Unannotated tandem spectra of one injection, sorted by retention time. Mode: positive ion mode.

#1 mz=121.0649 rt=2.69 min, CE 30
60.393 58
64.083 43
69.353 100
69.357 69
79.995 45
97.423 62

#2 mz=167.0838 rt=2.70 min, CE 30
104.058 3
120.081 16
121.084 100
132.053 4

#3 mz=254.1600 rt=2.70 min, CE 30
69.938 40
70.066 28
87.044 49
98.984 48
103.039 35
105.059 28
150.092 28
168.797 28
178.072 28
195.113 100
209.966 30
238.120 45
249.153 34

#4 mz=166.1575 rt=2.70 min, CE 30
103.054 3
120.081 100
121.084 5
131.049 3

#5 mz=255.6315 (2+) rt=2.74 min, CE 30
69.034 42
70.066 100
85.029 27
86.097 20
89.060 17
97.029 11
110.071 47
116.071 90
127.039 31
133.086 11
166.061 23
206.093 10
222.616 10
234.124 23
239.149 11
246.626 11
251.150 49
329.160 18

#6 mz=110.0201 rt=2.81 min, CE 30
51.225 87
67.177 74
68.930 86
74.791 84
79.712 92
86.415 81
93.966 100

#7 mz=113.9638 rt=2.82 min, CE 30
52.971 60
63.667 41
69.331 100
86.142 50
89.433 47
97.427 57
101.056 51

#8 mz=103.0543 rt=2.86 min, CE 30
51.625 92
70.620 100
84.203 94
86.375 75
97.422 89

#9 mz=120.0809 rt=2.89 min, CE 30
68.815 100
97.423 64
105.760 32
115.347 34
115.795 35

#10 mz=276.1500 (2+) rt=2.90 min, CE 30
69.034 24
73.029 19
84.081 75
85.029 100
86.097 79
127.039 34
128.107 38
129.102 48
130.086 42
147.113 42
172.820 19
203.286 19
216.127 44
234.128 60
258.144 26
292.906 26
355.072 23
389.238 27

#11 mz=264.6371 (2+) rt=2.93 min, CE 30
69.034 35
70.066 90
85.029 30
86.097 17
99.044 9
110.071 33
116.071 100
127.039 39
166.061 22
189.611 24
222.616 19
230.139 11
234.124 26
246.626 40
251.150 54
255.631 12
329.161 17
366.214 17

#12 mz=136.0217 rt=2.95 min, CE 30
66.930 39
70.092 61
122.099 39
136.022 100

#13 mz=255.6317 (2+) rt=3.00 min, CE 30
69.034 39
70.066 100
85.029 25
86.097 17
89.060 10
97.028 13
110.071 46
116.071 100
127.039 41
164.107 10
166.061 22
206.093 11
222.616 11
234.124 31
235.120 10
246.626 11
251.150 44
329.161 17

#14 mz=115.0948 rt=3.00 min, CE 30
70.754 87
75.926 100

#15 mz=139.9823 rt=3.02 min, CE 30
92.023 17
116.966 100
128.981 17
139.982 53

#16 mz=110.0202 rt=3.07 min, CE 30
56.972 86
70.525 90
71.665 100
78.928 98
83.927 84
87.645 89

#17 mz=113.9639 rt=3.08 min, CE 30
62.214 27
68.845 100
91.325 27
97.423 56

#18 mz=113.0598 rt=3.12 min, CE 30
62.001 100

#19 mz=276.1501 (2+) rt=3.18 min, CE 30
69.034 21
84.081 85
85.029 100
86.097 27
96.277 18
97.029 38
126.055 29
127.039 26
129.102 28
130.086 55
131.090 24
147.113 68
186.118 21
234.129 57
239.139 22
249.132 18
371.230 38
389.241 22

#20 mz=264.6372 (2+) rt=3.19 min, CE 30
69.034 26
70.066 97
81.034 13
85.029 26
86.097 20
97.052 14
99.044 14
110.071 30
116.071 100
127.039 34
161.579 12
166.062 24
222.616 30
234.124 23
246.626 27
251.150 41
255.631 13
329.161 22

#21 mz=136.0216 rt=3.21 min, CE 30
57.793 23
63.762 25
69.787 40
83.434 27
95.952 28
97.424 50
136.021 100

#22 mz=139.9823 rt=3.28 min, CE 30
80.058 14
111.969 17
116.966 100
139.982 72

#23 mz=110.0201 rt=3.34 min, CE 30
50.106 60
52.813 61
64.966 57
70.023 100
70.569 57
75.153 64
81.615 58
101.884 74

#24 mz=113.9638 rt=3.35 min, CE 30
57.581 78
58.924 74
66.742 87
93.511 80
108.133 100

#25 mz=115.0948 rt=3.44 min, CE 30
51.714 79
66.373 91
66.486 95
76.536 95
77.542 100
91.749 89

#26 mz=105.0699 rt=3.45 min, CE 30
62.768 58
97.425 100

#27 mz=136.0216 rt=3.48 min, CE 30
51.332 35
52.020 30
69.618 34
90.864 41
111.704 34
136.022 100

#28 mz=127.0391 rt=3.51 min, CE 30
50.606 85
53.007 91
55.549 90
63.353 79
67.785 88
70.716 91
93.919 81
97.423 94
100.358 98
101.703 84
108.284 100

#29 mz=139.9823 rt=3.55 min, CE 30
53.299 15
68.761 34
73.410 14
73.674 14
80.745 16
80.945 19
97.422 18
97.427 24
116.966 100
121.431 17
139.982 64

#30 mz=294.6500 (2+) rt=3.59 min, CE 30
70.066 12
79.922 4
84.044 6
86.097 100
112.087 4
120.081 9
127.097 4
136.076 4
166.086 9
179.176 4
210.112 4
211.114 4
241.314 4
272.140 7
286.137 14
298.152 4
458.181 12
503.975 4

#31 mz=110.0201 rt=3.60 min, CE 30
70.620 100
75.647 78
95.834 78
98.660 76

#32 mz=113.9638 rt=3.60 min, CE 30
53.648 47
54.980 39
64.464 42
69.329 100
97.425 65
97.881 42
107.865 45

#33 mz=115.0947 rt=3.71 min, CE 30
71.746 100

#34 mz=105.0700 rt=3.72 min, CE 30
51.321 100
54.279 84
101.354 90

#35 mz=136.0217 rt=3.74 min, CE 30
66.740 20
68.095 100
75.343 18
97.427 42
103.582 17
128.303 17
136.022 60

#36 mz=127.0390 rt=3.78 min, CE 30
68.220 100
79.643 20
85.071 17
97.424 66
109.726 20

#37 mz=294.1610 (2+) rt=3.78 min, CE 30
70.066 14
85.029 15
86.096 28
95.061 11
110.071 16
124.087 10
152.082 33
175.118 30
213.135 16
234.140 100
234.642 10
252.140 24
258.140 8
267.145 18
276.151 38
276.652 16
288.202 32
585.366 8

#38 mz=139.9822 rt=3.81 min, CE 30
69.573 37
78.582 21
80.232 17
102.910 19
113.458 18
116.966 100
139.982 36

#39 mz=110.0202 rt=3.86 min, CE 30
69.297 100
70.023 42
80.177 44
87.032 50
97.424 81

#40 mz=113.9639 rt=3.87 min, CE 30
56.066 48
56.435 49
69.329 100

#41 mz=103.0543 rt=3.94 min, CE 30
51.894 68
52.013 67
52.945 69
53.013 70
56.893 75
57.945 63
60.077 75
61.991 91
62.969 82
65.928 80
65.952 75
86.960 77
87.097 78
90.997 100
91.047 87
91.979 77
98.893 71
99.130 76

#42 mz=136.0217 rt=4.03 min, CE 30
50.090 27
52.147 29
54.130 25
63.151 29
69.541 29
85.267 34
129.606 28
136.021 100

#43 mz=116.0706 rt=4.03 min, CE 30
70.419 100

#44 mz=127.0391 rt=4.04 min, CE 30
66.498 23
68.220 100
72.917 17
80.791 17
89.167 17
97.424 61
121.182 18

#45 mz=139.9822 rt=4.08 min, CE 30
67.928 23
79.030 21
116.966 100
139.982 74

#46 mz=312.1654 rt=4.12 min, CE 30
70.066 100
75.878 44
84.081 69
86.097 62
116.070 57
136.076 50
138.137 43
163.929 61
165.180 44
210.934 58
244.032 46
253.253 56
264.141 58

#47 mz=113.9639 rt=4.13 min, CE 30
68.874 100
83.718 86
94.578 94

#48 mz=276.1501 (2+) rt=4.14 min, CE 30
69.034 20
84.045 18
84.081 87
85.029 100
86.097 71
97.028 33
118.050 28
126.055 18
127.039 23
129.102 32
130.086 49
132.102 21
147.113 63
197.128 21
207.124 19
234.129 34
371.229 58
389.241 18

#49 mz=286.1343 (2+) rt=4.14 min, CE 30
69.034 24
70.066 20
84.081 100
85.029 82
86.097 27
91.039 20
97.028 21
120.081 57
129.103 41
130.086 44
144.102 47
147.113 44
240.097 31
244.112 25
244.614 21
262.140 34
268.123 21
409.207 38

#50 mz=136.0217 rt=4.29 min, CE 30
53.835 30
62.575 30
68.425 71
76.229 40
85.782 32
85.793 32
97.422 70
97.428 40
119.551 36
131.305 39
136.021 100

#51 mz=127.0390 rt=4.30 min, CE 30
50.396 24
68.657 100
97.422 32
97.427 30

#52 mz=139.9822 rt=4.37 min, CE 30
67.976 100
111.969 17
116.966 66
139.982 49

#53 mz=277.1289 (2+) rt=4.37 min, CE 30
67.055 21
69.034 13
84.081 45
85.028 72
86.097 19
97.028 18
120.081 100
127.039 25
129.102 19
144.081 11
162.091 17
165.468 10
217.108 22
235.108 15
244.129 34
259.117 25
391.196 50
479.842 12

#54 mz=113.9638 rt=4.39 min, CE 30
63.384 63
65.008 51
69.016 90
69.020 86
97.425 100

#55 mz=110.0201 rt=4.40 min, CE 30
63.492 29
68.721 100
86.098 34
97.422 53
97.427 34
99.541 29

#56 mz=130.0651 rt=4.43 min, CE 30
53.824 92
62.347 87
78.797 92
100.462 88
103.607 100
125.701 88

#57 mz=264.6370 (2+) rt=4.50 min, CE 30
68.364 17
69.034 24
70.066 95
85.028 100
86.097 29
87.044 19
97.029 16
103.039 19
110.071 59
116.070 95
120.081 79
127.039 31
128.107 25
166.061 42
177.055 25
234.124 40
235.120 17
251.150 68

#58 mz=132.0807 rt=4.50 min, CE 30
68.638 100
71.175 30
86.097 27
97.426 56
121.161 28

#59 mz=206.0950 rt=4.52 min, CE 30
118.065 2
119.068 7
133.084 4
145.084 12
146.060 15
147.063 58
160.095 7
171.063 5
178.050 4
188.071 3
189.074 100
190.076 3

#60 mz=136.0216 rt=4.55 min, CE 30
67.961 100
79.962 12
97.426 42
105.719 14
106.303 13
136.022 69

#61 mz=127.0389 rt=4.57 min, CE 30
62.236 32
68.510 100
79.615 25
97.423 54
109.035 27

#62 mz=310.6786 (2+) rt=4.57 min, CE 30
68.593 15
69.034 15
70.066 54
81.034 22
84.081 35
85.028 39
86.097 28
97.424 14
103.039 21
116.071 100
118.050 23
127.039 17
129.102 30
152.082 17
166.086 11
230.151 17
268.657 16
343.234 19

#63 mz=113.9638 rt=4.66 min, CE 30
50.949 42
58.737 41
68.352 94
68.356 80
96.335 40
97.425 100
111.568 38

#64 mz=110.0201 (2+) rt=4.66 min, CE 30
60.241 36
68.310 38
68.853 100
68.856 34
82.716 39
97.423 79

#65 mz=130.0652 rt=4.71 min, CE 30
51.998 73
55.946 73
56.901 70
57.052 81
65.060 73
66.902 70
67.939 86
69.010 78
69.049 74
69.069 89
72.992 83
76.062 100
77.959 73
88.078 69
92.036 71
95.968 70
97.923 79
117.899 75

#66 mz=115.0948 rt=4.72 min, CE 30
62.852 100
68.681 89
98.176 89

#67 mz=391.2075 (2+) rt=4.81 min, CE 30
70.066 5
71.086 5
86.097 12
116.071 24
149.023 29
164.107 20
167.034 5
212.128 19
229.155 11
230.139 59
242.102 10
248.149 5
307.165 65
337.176 5
355.186 100
356.190 6
373.197 24
391.207 60

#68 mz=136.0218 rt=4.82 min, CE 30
51.776 27
81.278 28
99.685 28
134.437 27
136.021 100

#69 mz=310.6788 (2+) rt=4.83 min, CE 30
68.581 30
70.066 78
81.034 75
84.081 39
85.029 52
86.097 32
97.423 17
103.039 100
116.071 94
127.039 23
129.102 48
150.091 23
151.094 19
166.123 22
230.150 22
268.657 35
292.668 20
343.235 27

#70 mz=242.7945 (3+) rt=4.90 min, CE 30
60.045 100
68.966 10
70.066 29
86.097 9
102.091 8
112.087 7
118.065 28
120.081 11
136.076 13
146.060 18
179.103 19
238.640 19
239.142 9
247.645 9
260.635 15
320.172 26
320.675 7
477.257 7

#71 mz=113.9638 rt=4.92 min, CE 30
52.863 15
57.751 14
58.544 12
67.888 100
82.772 12
97.423 54

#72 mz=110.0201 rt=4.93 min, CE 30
51.682 32
53.250 27
53.381 27
55.469 28
63.649 27
67.988 100
67.991 86
78.304 31
97.422 87
97.428 60

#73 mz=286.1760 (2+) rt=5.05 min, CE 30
70.066 31
72.081 14
84.081 16
86.097 100
88.039 11
89.060 8
116.071 12
127.087 9
129.102 7
132.102 18
142.122 8
143.126 8
144.102 18
155.045 21
187.107 22
229.155 12
286.180 7
357.249 10

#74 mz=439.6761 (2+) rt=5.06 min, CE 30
70.066 23
70.465 17
72.081 62
73.441 15
97.424 19
110.071 100
116.070 16
122.027 32
134.060 57
136.076 64
141.102 20
213.123 20
251.103 60
379.168 29
507.233 33
710.137 17
771.242 17
772.250 17

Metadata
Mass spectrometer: Thermo Scientific Q Exactive Plus
Accession: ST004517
